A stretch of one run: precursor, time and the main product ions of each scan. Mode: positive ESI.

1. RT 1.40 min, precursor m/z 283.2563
{"mass_to_charge": [95.0929, 133.9458, 184.9879, 195.1756, 213.9966, 223.2038, 233.2094, 243.2357, 263.2039, 281.1347],
 "h": [73, 60, 51, 50, 51, 48, 50, 59, 45, 100]}

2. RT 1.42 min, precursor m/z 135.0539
{"mass_to_charge": [108.7841],
 "h": [100]}

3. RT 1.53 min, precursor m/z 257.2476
{"mass_to_charge": [103.0735, 111.0870, 116.9532, 131.0364, 145.1300, 165.0914, 173.1300, 218.1188, 255.0727, 257.2475],
 "h": [22, 37, 29, 28, 24, 24, 25, 29, 27, 100]}

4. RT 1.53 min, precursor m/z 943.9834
{"mass_to_charge": [181.0836, 463.9927, 492.9850, 586.8760, 668.7637, 758.0675, 796.5416, 801.1206, 832.0995, 943.9857],
 "h": [21, 25, 26, 20, 22, 22, 19, 21, 24, 100]}

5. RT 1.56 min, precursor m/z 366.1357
{"mass_to_charge": [97.0088, 275.7231, 275.7462, 279.8597, 294.2952, 343.8827, 366.1372],
 "h": [42, 52, 27, 53, 47, 58, 100]}

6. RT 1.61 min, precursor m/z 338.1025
{"mass_to_charge": [135.0492, 206.9973, 221.7612, 224.0850, 286.2317, 295.1938, 330.9484, 336.2193, 336.2960, 338.1008],
 "h": [47, 56, 66, 43, 58, 35, 36, 48, 45, 100]}

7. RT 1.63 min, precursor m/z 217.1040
{"mass_to_charge": [153.9371, 153.9890, 173.0960, 174.9759, 176.0359, 186.9286, 188.0242, 197.0237, 217.1047],
 "h": [23, 5, 36, 41, 28, 29, 31, 34, 100]}

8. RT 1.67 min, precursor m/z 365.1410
{"mass_to_charge": [251.0895, 251.1620, 276.1958, 307.0918, 325.1808, 331.2271, 334.9286, 341.0171, 344.1483, 363.2100],
 "h": [87, 96, 96, 82, 100, 80, 89, 80, 100, 87]}

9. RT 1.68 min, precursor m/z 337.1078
{"mass_to_charge": [130.9475, 170.1521, 176.9227, 197.7926, 222.0339, 223.0969, 323.3525, 335.0597, 335.2237, 337.1071],
 "h": [22, 19, 7, 25, 18, 19, 7, 23, 16, 100]}

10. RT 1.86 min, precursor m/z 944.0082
{"mass_to_charge": [409.6905, 537.7326, 539.3030, 615.9892, 663.0112, 682.5455, 743.1157, 923.2689, 934.0772],
 "h": [20, 20, 100, 80, 9, 9, 51, 24, 44]}

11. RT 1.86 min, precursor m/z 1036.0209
{"mass_to_charge": [115.0347, 760.0413, 779.9731, 848.9714, 907.9897, 918.8292, 925.2051, 943.9147, 944.0064, 944.1288],
 "h": [35, 34, 34, 47, 46, 49, 35, 45, 100, 43]}

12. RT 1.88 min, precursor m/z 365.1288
{"mass_to_charge": [115.0518, 131.0819, 153.0592, 202.1466, 221.1539, 229.0219, 244.0995, 279.2107, 333.8730, 344.9870],
 "h": [67, 74, 67, 91, 58, 47, 65, 86, 86, 100]}

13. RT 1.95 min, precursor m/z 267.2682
{"mass_to_charge": [140.0015, 172.9622, 173.1298, 221.1212, 225.0004, 229.1061, 233.7537, 234.0490, 239.1432, 265.1383],
 "h": [86, 12, 29, 100, 63, 80, 12, 20, 90, 67]}

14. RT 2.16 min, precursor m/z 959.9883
{"mass_to_charge": [445.0179, 450.2521, 559.7616, 632.7885, 663.4466, 676.4491, 727.3195, 764.9268, 786.9086, 958.0063],
 "h": [100, 67, 92, 97, 87, 77, 74, 31, 82, 33]}

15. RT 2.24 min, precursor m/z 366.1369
{"mass_to_charge": [137.0687, 272.1779, 272.2075, 281.9774, 307.0913, 315.0314, 329.0640],
 "h": [76, 61, 33, 100, 97, 94, 30]}

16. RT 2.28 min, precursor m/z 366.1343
{"mass_to_charge": [97.9772, 164.9916, 241.9584, 301.2531, 309.1459, 339.2366, 340.2234],
 "h": [59, 100, 71, 31, 84, 84, 45]}

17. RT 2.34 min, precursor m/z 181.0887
{"mass_to_charge": [97.9694, 120.0688, 132.9479, 141.9558, 151.1152, 156.1302, 159.9735, 163.9655, 179.0644],
 "h": [77, 19, 23, 100, 49, 68, 42, 37, 51]}

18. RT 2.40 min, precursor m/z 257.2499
{"mass_to_charge": [121.1025, 139.0190, 160.0439, 168.0246, 168.8176, 181.0566, 181.1638, 185.9880, 189.1254, 257.2461],
 "h": [13, 14, 19, 12, 14, 16, 16, 17, 14, 100]}

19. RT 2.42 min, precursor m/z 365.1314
{"mass_to_charge": [135.0214, 152.9484, 160.9379, 192.1759, 243.0961, 305.2495, 317.0913, 341.2523, 365.1344],
 "h": [6, 22, 3, 22, 26, 17, 20, 23, 100]}

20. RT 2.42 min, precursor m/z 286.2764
{"mass_to_charge": [113.0601, 122.9119, 174.0766, 183.0790, 241.9617, 243.2420, 244.1150, 267.1321, 284.2987, 286.2764],
 "h": [32, 28, 40, 31, 31, 41, 19, 34, 23, 100]}

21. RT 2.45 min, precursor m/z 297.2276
{"mass_to_charge": [107.0886, 224.9798, 239.2389, 250.8973, 251.0928, 251.1590, 253.0900, 257.2422, 270.1433, 275.2706],
 "h": [32, 28, 31, 38, 29, 28, 33, 100, 31, 44]}

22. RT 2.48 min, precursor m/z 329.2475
{"mass_to_charge": [144.1080, 149.0605, 197.0264, 205.0120, 217.0473, 219.2078, 239.2384, 260.0653, 286.2765, 289.1756],
 "h": [34, 41, 30, 32, 27, 26, 30, 38, 100, 31]}

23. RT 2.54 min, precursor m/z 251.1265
{"mass_to_charge": [107.0494, 194.9061, 210.0871, 227.9479, 229.9868, 233.9122, 235.0856, 237.1469, 240.9442, 251.1254],
 "h": [31, 24, 22, 20, 27, 14, 21, 17, 29, 100]}

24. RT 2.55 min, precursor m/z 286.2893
{"mass_to_charge": [103.0695, 129.0934, 173.1456, 182.1511, 223.0404, 247.2534, 266.2523, 268.2709, 279.0079, 284.1075],
 "h": [92, 80, 69, 86, 80, 78, 69, 100, 67, 90]}

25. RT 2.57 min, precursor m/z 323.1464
{"mass_to_charge": [109.1040, 111.0796, 143.0491, 161.9533, 167.9448, 253.1247, 269.9142, 285.2863, 321.1410],
 "h": [52, 39, 48, 7, 5, 50, 41, 100, 30]}

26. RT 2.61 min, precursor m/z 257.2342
{"mass_to_charge": [91.0494, 130.8928, 136.1175, 181.0380, 182.1564, 217.9600, 219.0927, 220.1044, 236.9507, 255.1192],
 "h": [82, 86, 100, 84, 77, 90, 63, 80, 88, 75]}

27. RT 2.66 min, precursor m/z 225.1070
{"mass_to_charge": [135.0815, 165.0913, 167.1126, 167.1435, 174.9837, 205.1543, 207.1414, 222.8798, 223.0948, 225.1076],
 "h": [17, 16, 21, 17, 19, 16, 16, 16, 100, 48]}

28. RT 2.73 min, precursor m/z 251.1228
{"mass_to_charge": [136.0802, 150.9903, 181.9713, 193.9716, 222.0781, 223.1026, 235.9925, 242.0760, 249.0968, 251.1206],
 "h": [48, 28, 43, 43, 52, 34, 34, 28, 42, 100]}

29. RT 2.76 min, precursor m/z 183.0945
{"mass_to_charge": [97.9693, 113.9718, 123.0839, 139.9569, 141.9578, 142.9632, 149.0207, 159.9756, 160.0589, 181.0427],
 "h": [45, 38, 39, 49, 100, 33, 36, 36, 46, 40]}

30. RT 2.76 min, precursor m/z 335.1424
{"mass_to_charge": [132.0817, 139.0354, 153.0590, 167.0739, 204.0581, 245.8530, 263.0810, 277.1323, 310.0211, 333.1638],
 "h": [67, 67, 78, 69, 96, 100, 64, 64, 66, 72]}

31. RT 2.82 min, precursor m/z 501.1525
{"mass_to_charge": [110.0750, 135.0585, 218.1515, 280.9429, 286.0399, 332.0320, 333.0010, 354.0588, 474.8552, 501.1573],
 "h": [21, 17, 19, 20, 17, 17, 20, 20, 23, 100]}

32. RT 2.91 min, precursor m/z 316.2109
{"mass_to_charge": [121.0673, 128.8379, 131.0545, 168.0402, 182.0839, 185.0962, 209.0813, 259.0646, 263.0880, 316.2065],
 "h": [38, 38, 48, 44, 38, 43, 63, 48, 69, 100]}

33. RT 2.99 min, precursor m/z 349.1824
{"mass_to_charge": [109.0562, 118.0751, 183.0709, 185.0802, 209.0724, 221.0769, 270.1266, 293.1114, 322.9195, 349.1805],
 "h": [39, 41, 45, 83, 39, 39, 48, 44, 40, 100]}

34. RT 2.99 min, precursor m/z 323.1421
{"mass_to_charge": [115.1008, 163.8457, 189.0187, 249.2603, 267.3077, 277.7425, 283.0985, 285.2801, 321.1393, 323.1397],
 "h": [45, 39, 39, 39, 38, 46, 39, 44, 38, 100]}

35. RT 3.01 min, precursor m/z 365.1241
{"mass_to_charge": [129.0640, 199.0570, 211.0719, 239.0910, 247.9362, 309.1601, 320.0972, 320.9840, 350.1633, 363.1379],
 "h": [88, 73, 81, 58, 54, 69, 83, 58, 100, 81]}

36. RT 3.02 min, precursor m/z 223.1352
{"mass_to_charge": [105.0714, 179.1444, 181.0865, 183.1248, 200.9683, 201.0739, 205.1288, 207.1328, 221.1125, 223.1386],
 "h": [51, 45, 58, 48, 43, 53, 44, 100, 49, 43]}

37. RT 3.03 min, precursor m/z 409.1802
{"mass_to_charge": [184.8121, 188.9887, 209.0815, 267.1614, 279.1608, 299.8938, 359.2419, 394.1021, 407.1886, 409.1820],
 "h": [28, 44, 35, 28, 37, 32, 32, 35, 29, 100]}

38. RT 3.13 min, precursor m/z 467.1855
{"mass_to_charge": [151.0394, 154.9314, 180.9577, 205.9077, 307.1162, 309.3806, 382.1588, 391.0459, 448.1348, 467.1868],
 "h": [12, 12, 10, 11, 14, 11, 11, 12, 11, 100]}

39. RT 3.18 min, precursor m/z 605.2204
{"mass_to_charge": [197.0681, 268.1674, 284.0738, 317.1797, 325.1694, 480.1127, 545.5885, 602.3524, 603.1941, 605.2167],
 "h": [73, 69, 70, 64, 71, 59, 60, 59, 63, 100]}

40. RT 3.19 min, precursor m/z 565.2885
{"mass_to_charge": [151.0467, 265.1060, 267.1540, 267.1618, 269.1624, 280.7591, 323.1431, 343.1519, 467.1402, 565.2952],
 "h": [53, 55, 72, 51, 51, 63, 100, 56, 61, 83]}

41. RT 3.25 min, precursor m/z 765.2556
{"mass_to_charge": [127.0078, 267.1516, 283.1454, 345.0608, 441.2138, 521.1593, 600.3710, 640.7290, 751.4454, 765.2552],
 "h": [37, 41, 41, 37, 53, 40, 41, 41, 42, 100]}

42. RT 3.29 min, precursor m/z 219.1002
{"mass_to_charge": [115.0539, 117.0694, 129.0661, 159.0728, 175.0784, 189.0889, 207.8457, 217.1038, 217.1441, 219.1038],
 "h": [51, 32, 39, 35, 30, 45, 34, 62, 30, 100]}

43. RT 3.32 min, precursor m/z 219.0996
{"mass_to_charge": [105.0755, 115.0624, 129.0696, 131.0846, 159.0876, 161.0528, 189.0917, 202.0899, 217.0994, 219.1025],
 "h": [23, 19, 29, 19, 23, 20, 21, 20, 35, 100]}

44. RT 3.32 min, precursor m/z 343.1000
{"mass_to_charge": [105.0300, 129.0730, 134.0517, 137.0600, 155.0701, 163.0467, 166.0927, 181.0484, 280.1159, 340.6862],
 "h": [52, 32, 28, 100, 30, 36, 29, 72, 29, 36]}

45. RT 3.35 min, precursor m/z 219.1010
{"mass_to_charge": [95.0521, 115.0517, 141.0753, 157.0616, 174.0712, 189.0958, 194.8142, 201.1205, 217.1095, 219.1036],
 "h": [31, 23, 27, 29, 27, 31, 29, 23, 54, 100]}

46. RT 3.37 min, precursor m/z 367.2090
{"mass_to_charge": [195.1951, 201.1369, 232.8266, 237.0181, 319.7299, 349.1928, 357.1586, 364.1321, 365.1359, 365.1980],
 "h": [17, 20, 17, 20, 21, 21, 17, 17, 100, 41]}

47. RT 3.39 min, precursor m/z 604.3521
{"mass_to_charge": [149.1010, 195.1228, 258.0949, 259.0551, 365.1432, 397.2137, 412.0990, 512.0346, 568.2124, 587.6088],
 "h": [82, 82, 96, 84, 86, 80, 92, 100, 82, 100]}

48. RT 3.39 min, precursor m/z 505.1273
{"mass_to_charge": [110.9244, 134.1041, 137.0956, 218.0746, 247.0594, 268.1643, 363.1265, 440.0816, 440.1108, 505.1338],
 "h": [15, 16, 27, 15, 15, 17, 24, 15, 16, 100]}

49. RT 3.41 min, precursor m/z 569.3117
{"mass_to_charge": [123.0467, 205.0577, 208.8172, 281.1665, 307.1570, 365.1321, 389.1632, 455.1268, 505.0383, 569.3145],
 "h": [12, 13, 14, 21, 20, 16, 14, 14, 17, 100]}

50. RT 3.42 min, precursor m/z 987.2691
{"mass_to_charge": [123.0378, 151.0395, 182.0573, 315.0074, 375.1798, 389.0022, 473.1523, 505.1348, 875.0571, 878.8116],
 "h": [42, 39, 44, 42, 41, 44, 43, 100, 39, 44]}

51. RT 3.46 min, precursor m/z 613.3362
{"mass_to_charge": [181.0620, 222.1434, 267.1571, 283.1452, 367.2080, 468.3022, 504.6618, 589.8492, 611.8270, 613.3358],
 "h": [15, 18, 14, 15, 20, 15, 16, 18, 16, 100]}

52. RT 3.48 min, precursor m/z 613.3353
{"mass_to_charge": [99.0400, 212.8247, 237.0271, 305.1622, 345.1456, 350.1890, 369.2285, 499.7198, 611.3166, 611.8314],
 "h": [40, 38, 48, 40, 41, 50, 75, 43, 69, 100]}

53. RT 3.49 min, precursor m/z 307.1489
{"mass_to_charge": [171.0488, 197.1183, 234.0909, 246.0341, 246.1122, 261.1123, 273.1936, 275.0927, 305.1365, 307.1507],
 "h": [32, 29, 29, 31, 34, 31, 27, 36, 51, 100]}

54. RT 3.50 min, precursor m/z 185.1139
{"mass_to_charge": [98.9608, 125.0994, 125.9802, 127.0974, 129.0706, 159.9709, 162.9831, 164.9966, 183.1381, 185.1125],
 "h": [19, 14, 13, 15, 15, 14, 16, 14, 18, 100]}

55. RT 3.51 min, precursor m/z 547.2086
{"mass_to_charge": [173.0984, 186.0885, 264.1411, 267.1553, 271.1176, 305.1301, 426.2668, 543.5818, 545.2911, 547.2112],
 "h": [21, 23, 22, 59, 22, 34, 24, 21, 39, 100]}

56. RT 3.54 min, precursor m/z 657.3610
{"mass_to_charge": [238.0673, 267.1603, 396.7737, 421.9022, 575.3705, 575.7191, 603.1786, 641.2433, 655.3446, 657.3702],
 "h": [21, 24, 26, 25, 21, 27, 22, 26, 47, 100]}

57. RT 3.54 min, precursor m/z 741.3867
{"mass_to_charge": [121.0654, 209.1563, 283.1857, 296.1658, 432.1679, 449.2563, 537.1514, 677.3402, 720.4016, 741.3860],
 "h": [9, 10, 14, 11, 11, 9, 11, 9, 14, 100]}

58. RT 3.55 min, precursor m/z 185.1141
{"mass_to_charge": [110.0394, 111.0145, 126.0605, 137.0899, 153.8556, 159.9660, 163.1179, 167.9706, 183.0959, 185.1160],
 "h": [11, 8, 8, 9, 9, 9, 9, 9, 10, 100]}

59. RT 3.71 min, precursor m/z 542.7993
{"mass_to_charge": [165.0966, 181.0435, 243.1242, 245.1549, 389.2888, 492.2959, 524.3132, 524.6505, 534.2933, 540.2449],
 "h": [65, 78, 69, 66, 68, 66, 100, 69, 77, 79]}

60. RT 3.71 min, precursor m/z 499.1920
{"mass_to_charge": [99.0499, 151.0388, 153.0490, 171.0646, 307.1928, 325.0818, 332.0607, 341.1162, 497.2469, 499.1902],
 "h": [13, 14, 11, 13, 12, 12, 14, 14, 12, 100]}

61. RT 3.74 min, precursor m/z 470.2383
{"mass_to_charge": [191.0327, 268.1611, 317.1020, 335.0707, 349.8580, 464.9193, 467.2451, 467.2531, 468.1176, 470.2445],
 "h": [12, 13, 11, 12, 11, 12, 19, 19, 12, 100]}

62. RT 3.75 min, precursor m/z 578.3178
{"mass_to_charge": [233.0751, 261.1311, 300.0524, 415.2365, 454.1336, 563.2327, 575.2895, 575.8577, 576.3416, 578.3234],
 "h": [19, 28, 22, 20, 21, 19, 20, 28, 26, 100]}

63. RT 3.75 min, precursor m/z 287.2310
{"mass_to_charge": [97.1065, 184.1677, 185.1815, 189.9312, 196.1864, 243.2343, 245.0645, 254.0883, 262.2363, 276.1165],
 "h": [43, 100, 44, 46, 41, 43, 46, 43, 43, 48]}

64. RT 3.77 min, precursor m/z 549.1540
{"mass_to_charge": [167.0921, 211.1673, 230.7510, 243.0309, 337.1068, 365.1353, 457.6989, 523.2606, 535.1281, 549.1575],
 "h": [19, 21, 19, 19, 29, 46, 20, 17, 20, 100]}

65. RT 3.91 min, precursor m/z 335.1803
{"mass_to_charge": [79.1020, 137.0619, 174.1131, 211.1236, 223.0935, 283.0813, 300.1069, 317.1616, 318.2116, 335.1825],
 "h": [15, 15, 16, 14, 16, 16, 15, 25, 16, 100]}

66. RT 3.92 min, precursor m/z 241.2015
{"mass_to_charge": [95.0812, 156.1374, 179.1467, 183.1570, 193.0955, 212.1399, 228.0797, 239.0567, 239.1213, 241.2034],
 "h": [16, 17, 17, 34, 18, 18, 19, 16, 30, 100]}

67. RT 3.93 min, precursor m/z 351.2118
{"mass_to_charge": [113.0556, 167.1175, 235.0928, 281.1724, 293.1356, 294.1340, 305.0993, 349.1677, 349.1971, 351.2128],
 "h": [14, 15, 22, 13, 15, 13, 12, 12, 23, 100]}

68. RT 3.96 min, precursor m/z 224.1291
{"mass_to_charge": [151.0760, 155.0775, 167.1074, 195.0949, 205.1172, 209.1216, 209.1590, 211.1209, 213.0775, 224.1255],
 "h": [44, 49, 48, 66, 77, 39, 46, 55, 57, 100]}

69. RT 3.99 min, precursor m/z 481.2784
{"mass_to_charge": [228.1403, 379.2423, 386.1025, 421.2565, 434.1396, 463.2207, 479.1389, 479.2182, 479.2585, 479.2908],
 "h": [65, 67, 67, 71, 71, 75, 67, 100, 99, 76]}

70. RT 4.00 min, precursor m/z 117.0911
{"mass_to_charge": [117.0910],
 "h": [100]}

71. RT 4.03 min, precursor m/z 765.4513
{"mass_to_charge": [241.0766, 344.1059, 347.1858, 349.1996, 401.1739, 542.1670, 555.1598, 568.2685, 696.7401, 762.9280],
 "h": [46, 55, 51, 100, 67, 47, 43, 52, 41, 73]}

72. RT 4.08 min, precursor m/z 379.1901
{"mass_to_charge": [135.0815, 211.1037, 239.1033, 240.9658, 263.1911, 266.2058, 285.1450, 311.0562, 377.1809, 377.2294],
 "h": [59, 60, 57, 73, 52, 51, 52, 56, 100, 70]}

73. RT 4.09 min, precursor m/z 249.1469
{"mass_to_charge": [105.0326, 126.9987, 135.0559, 160.9617, 206.1332, 220.0422, 221.1093, 237.0333, 247.1350, 249.1463],
 "h": [11, 13, 12, 11, 10, 12, 11, 13, 21, 100]}

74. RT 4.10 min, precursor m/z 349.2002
{"mass_to_charge": [109.1018, 212.8393, 235.0945, 239.0938, 253.1117, 276.1757, 325.0616, 331.2232, 347.1862, 349.1974],
 "h": [21, 20, 19, 22, 23, 19, 20, 20, 23, 100]}

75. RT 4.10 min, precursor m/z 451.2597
{"mass_to_charge": [137.8951, 213.1036, 261.1091, 272.1256, 300.0727, 343.1481, 379.4474, 384.0984, 447.3847, 449.2314],
 "h": [89, 82, 82, 85, 100, 80, 95, 89, 84, 85]}

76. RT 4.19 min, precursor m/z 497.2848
{"mass_to_charge": [117.0715, 175.0914, 199.1187, 203.1863, 279.1241, 336.2482, 367.8674, 373.2197, 491.9518, 495.2662],
 "h": [74, 73, 71, 96, 74, 80, 100, 77, 90, 96]}

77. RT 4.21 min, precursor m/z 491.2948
{"mass_to_charge": [221.1327, 233.0815, 265.1467, 265.1658, 323.8640, 324.1936, 384.1099, 397.1259, 458.2672, 475.3054],
 "h": [56, 84, 67, 100, 59, 56, 72, 57, 60, 67]}

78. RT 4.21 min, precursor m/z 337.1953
{"mass_to_charge": [123.0817, 128.8829, 135.0836, 202.1066, 270.1230, 275.1184, 298.1037, 303.1589, 321.0905, 337.1956],
 "h": [21, 17, 21, 16, 19, 17, 20, 18, 16, 100]}

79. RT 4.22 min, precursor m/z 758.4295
{"mass_to_charge": [240.0672, 302.0652, 309.1771, 337.1171, 479.8724, 589.6941, 675.7808, 708.0970, 755.9670, 758.4270],
 "h": [43, 38, 50, 39, 43, 46, 40, 38, 47, 100]}

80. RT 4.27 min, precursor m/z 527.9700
{"mass_to_charge": [210.1156, 221.1407, 265.1810, 310.1719, 337.1172, 367.8672, 513.9504, 516.6793, 525.2607, 526.3083],
 "h": [87, 90, 66, 68, 66, 66, 73, 68, 100, 77]}

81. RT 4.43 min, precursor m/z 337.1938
{"mass_to_charge": [143.1035, 146.1432, 195.0668, 227.7370, 243.0455, 277.1877, 301.1143, 335.1839, 335.2162, 335.2920],
 "h": [40, 42, 47, 39, 40, 51, 50, 100, 49, 43]}

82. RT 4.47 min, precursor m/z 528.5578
{"mass_to_charge": [133.0972, 177.1122, 261.1133, 335.0633, 336.7705, 368.7117, 386.2198, 502.0098, 526.2607, 526.7874],
 "h": [71, 66, 99, 65, 69, 67, 69, 71, 100, 68]}

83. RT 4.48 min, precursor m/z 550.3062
{"mass_to_charge": [221.1391, 236.2925, 289.1111, 301.8546, 309.1895, 380.7282, 529.5074, 547.6968, 548.3357, 550.3129],
 "h": [92, 61, 56, 62, 53, 63, 57, 66, 55, 100]}

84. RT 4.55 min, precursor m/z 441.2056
{"mass_to_charge": [111.0753, 137.0642, 156.8273, 205.0859, 249.1189, 261.1091, 262.1104, 421.2807, 439.1722, 441.2110],
 "h": [13, 14, 13, 15, 15, 24, 12, 13, 18, 100]}

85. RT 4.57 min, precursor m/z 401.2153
{"mass_to_charge": [139.0730, 193.1676, 217.1496, 221.0206, 224.0430, 233.0847, 239.1339, 249.1031, 363.1452, 401.2179],
 "h": [31, 29, 35, 34, 31, 33, 32, 42, 42, 100]}

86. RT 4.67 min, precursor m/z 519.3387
{"mass_to_charge": [315.1979, 382.6607, 384.7348, 404.1898, 423.2357, 482.7549, 505.2902, 516.9468, 517.2648, 517.3105],
 "h": [44, 41, 47, 42, 40, 47, 46, 40, 100, 60]}

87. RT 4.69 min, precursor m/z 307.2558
{"mass_to_charge": [93.0660, 141.0517, 151.0687, 199.1553, 215.0811, 262.0042, 264.2803, 265.9363, 287.1719, 291.2052],
 "h": [64, 67, 68, 65, 64, 100, 71, 68, 72, 90]}

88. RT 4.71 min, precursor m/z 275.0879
{"mass_to_charge": [119.9098, 193.0904, 193.1236, 211.9839, 247.2880, 253.9139, 254.9012, 257.1432, 268.8983, 275.0905],
 "h": [13, 7, 17, 12, 21, 4, 5, 22, 14, 100]}

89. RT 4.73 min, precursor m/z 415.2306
{"mass_to_charge": [127.0888, 171.0980, 177.0569, 195.0981, 227.1277, 315.8561, 379.2119, 381.2028, 397.2215, 415.2287],
 "h": [10, 17, 12, 12, 24, 10, 11, 11, 19, 100]}

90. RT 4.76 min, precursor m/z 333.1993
{"mass_to_charge": [137.0667, 166.0416, 191.1428, 209.1190, 214.0638, 231.1353, 237.1195, 284.1983, 307.1164, 331.1187],
 "h": [100, 57, 67, 62, 84, 75, 54, 70, 66, 84]}

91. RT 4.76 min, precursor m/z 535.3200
{"mass_to_charge": [101.0628, 271.1270, 303.7667, 378.8434, 402.6751, 441.2477, 509.3862, 533.2845, 533.3221, 535.3229],
 "h": [29, 29, 29, 27, 30, 29, 28, 32, 27, 100]}

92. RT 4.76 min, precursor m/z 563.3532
{"mass_to_charge": [176.9402, 225.0754, 227.0616, 250.1507, 265.1743, 335.1911, 537.6777, 561.2764, 561.3444, 563.3564],
 "h": [38, 37, 39, 36, 40, 36, 46, 38, 100, 85]}

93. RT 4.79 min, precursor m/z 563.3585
{"mass_to_charge": [160.0769, 209.1277, 245.1394, 293.1416, 367.1079, 386.4275, 472.3518, 535.4417, 552.2014, 563.3607],
 "h": [34, 36, 40, 34, 36, 46, 38, 44, 40, 100]}

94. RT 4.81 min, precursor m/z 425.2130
{"mass_to_charge": [119.0873, 147.0401, 251.0833, 277.2421, 347.1791, 379.1766, 393.2809, 419.1718, 423.2340, 425.2190],
 "h": [28, 27, 31, 28, 26, 27, 26, 30, 49, 100]}

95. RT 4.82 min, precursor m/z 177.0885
{"mass_to_charge": [109.1040, 123.1172, 136.0966, 151.0076, 152.0955, 155.8096, 158.1186, 169.0169, 175.0838, 177.0892],
 "h": [25, 32, 27, 31, 26, 36, 29, 26, 26, 100]}

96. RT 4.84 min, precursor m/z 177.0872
{"mass_to_charge": [101.1108, 114.1314, 131.0022, 131.0842, 135.0491, 149.0063, 158.9607, 177.0889],
 "h": [44, 5, 48, 48, 35, 33, 12, 100]}

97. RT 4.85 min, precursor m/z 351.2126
{"mass_to_charge": [97.0653, 163.0442, 196.0888, 225.1140, 293.1046, 323.1638, 332.2240, 341.1678, 349.1631, 351.2111],
 "h": [24, 26, 32, 35, 28, 25, 24, 36, 26, 100]}

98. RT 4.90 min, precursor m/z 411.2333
{"mass_to_charge": [148.1208, 161.0982, 209.1277, 210.1533, 278.9446, 325.1408, 388.1269, 397.1859, 409.2454, 411.2348],
 "h": [30, 34, 41, 29, 28, 38, 31, 28, 31, 100]}

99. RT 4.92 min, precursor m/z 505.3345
{"mass_to_charge": [121.0281, 125.0971, 201.1374, 206.0761, 207.1489, 210.0695, 279.0974, 351.1730, 503.3103, 505.3346],
 "h": [27, 30, 29, 27, 28, 28, 31, 29, 46, 100]}

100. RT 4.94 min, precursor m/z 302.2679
{"mass_to_charge": [148.1185, 192.9384, 218.2454, 232.7844, 236.2401, 242.0950, 248.2436, 266.1932, 266.2468, 267.2466],
 "h": [28, 21, 24, 18, 20, 19, 20, 18, 100, 34]}

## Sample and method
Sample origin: Homo sapiens
Acquired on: maXis
Study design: Skin swabs from many body sites of two healthy volunteers were analysed by LC-MS/MS to map the molecular composition of the skin surface in 3D. Beauty products used by the subjects and blanks are also included.
Run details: material: skin swab; extract: ethanol-water (1:1); clinical group: healthy; method: electrospray ionization (positive), C18 reverse phase, maXis Impact
Dataset: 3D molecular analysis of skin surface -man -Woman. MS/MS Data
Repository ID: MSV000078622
